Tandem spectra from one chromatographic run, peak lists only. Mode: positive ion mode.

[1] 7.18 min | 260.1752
- TOP, above 70% of base peak: 175.066
- HIGH, 30-70%: 147.069
- MID, 10-30%: 146.062; 148.071; 158.063; 159.071; 162.060; 176.069; 186.067; 187.098; 188.069; 200.077; 258.154
- LOW, below 10%: 118.068; 157.085; 160.071; 163.077; 172.079; 176.980; 184.062; 189.072; 190.095; 201.104; 257.307

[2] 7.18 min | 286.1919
- TOP, above 70% of base peak: 175.063; 186.058
- HIGH, 30-70%: 159.068; 176.069; 188.071
- MID, 10-30%: 146.064; 147.068; 162.055; 172.084; 174.062; 184.079; 199.093; 200.105; 202.088
- LOW, below 10%: 130.070; 145.074; 173.075; 185.086; 198.087; 214.093; 229.116; 244.167; 284.200

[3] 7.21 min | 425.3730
- TOP, above 70% of base peak: 423.325
- MID, 10-30%: 407.286
- LOW, below 10%: 187.110; 222.061; 260.167; 337.214; 365.241; 372.365; 392.268; 394.278; 408.288; 422.364; 423.042

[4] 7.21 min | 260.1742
- TOP, above 70% of base peak: 175.064
- HIGH, 30-70%: 146.062; 159.070
- MID, 10-30%: 144.042; 147.069; 158.057; 162.059; 172.077; 186.062; 188.076; 258.182
- LOW, below 10%: 86.036; 160.079; 173.083; 174.049; 176.071; 185.136; 187.066; 189.085; 198.096; 202.126; 203.061; 216.089; 242.109; 245.123; 248.126

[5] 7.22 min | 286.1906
- TOP, above 70% of base peak: 175.063; 186.059
- HIGH, 30-70%: 188.074
- MID, 10-30%: 129.068; 159.070; 172.077; 174.054; 176.074; 187.057; 189.080; 198.098; 199.093; 268.186; 270.191
- LOW, below 10%: 146.064; 147.072; 148.071; 158.053; 162.061; 184.074; 189.937; 190.077; 196.073; 200.088; 202.086; 255.225; 284.207

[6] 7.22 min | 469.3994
- TOP, above 70% of base peak: 172.118
- MID, 10-30%: 101.073; 116.057; 173.117; 187.005; 266.092; 268.030; 286.037; 368.348; 399.318; 426.331; 427.358; 429.324; 449.364; 466.014; 467.373

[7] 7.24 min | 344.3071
- TOP, above 70% of base peak: 328.263
- HIGH, 30-70%: 329.272
- MID, 10-30%: 314.250; 330.278
- LOW, below 10%: 133.061; 174.092; 175.065; 179.875; 190.131; 202.118; 204.172; 230.157; 231.168; 232.167; 244.178; 258.209; 287.220; 288.247; 301.236; 315.243; 319.186; 341.288; 341.396; 342.240; 342.682

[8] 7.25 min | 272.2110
- TOP, above 70% of base peak: 270.187
- HIGH, 30-70%: 159.071; 172.076; 184.077; 185.084
- MID, 10-30%: 173.092
- LOW, below 10%: 109.103; 120.050; 144.081; 160.072; 161.082; 168.078; 169.083; 174.092; 177.227; 186.086; 198.092; 213.121; 214.136; 226.079; 259.203

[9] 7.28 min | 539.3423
- TOP, above 70% of base peak: 497.283
- HIGH, 30-70%: 498.285
- MID, 10-30%: 441.218; 537.380
- LOW, below 10%: 122.098; 175.069; 202.100; 246.124; 256.123; 258.147; 260.169; 270.175; 276.169; 284.171; 302.177; 442.220; 443.221; 483.282; 507.594; 515.289

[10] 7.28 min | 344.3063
- TOP, above 70% of base peak: 328.265
- HIGH, 30-70%: 298.103; 314.228; 329.278; 342.253
- MID, 10-30%: 133.068; 158.078; 202.113; 217.141; 341.270; 342.369

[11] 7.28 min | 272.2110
- TOP, above 70% of base peak: 159.067; 270.190
- HIGH, 30-70%: 172.077; 184.077
- MID, 10-30%: 151.096; 160.077; 173.093; 185.084
- LOW, below 10%: 62.034; 130.063; 162.062; 168.081; 169.091; 171.061; 175.067; 186.087; 188.080; 198.088; 199.094

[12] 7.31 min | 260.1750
- TOP, above 70% of base peak: 175.065
- MID, 10-30%: 146.062; 147.070; 159.075; 176.068; 177.074; 186.061; 188.073; 200.098
- LOW, below 10%: 118.061; 130.062; 134.063; 158.071; 160.067; 174.080; 176.785; 189.053; 198.097; 199.094; 202.082; 203.080; 231.110; 257.298

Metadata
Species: Pseudomonas aeruginosa
Mass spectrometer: microTOF LC
Strain: PA14
Genotype: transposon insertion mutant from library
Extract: ethyl acetate/methanol
Data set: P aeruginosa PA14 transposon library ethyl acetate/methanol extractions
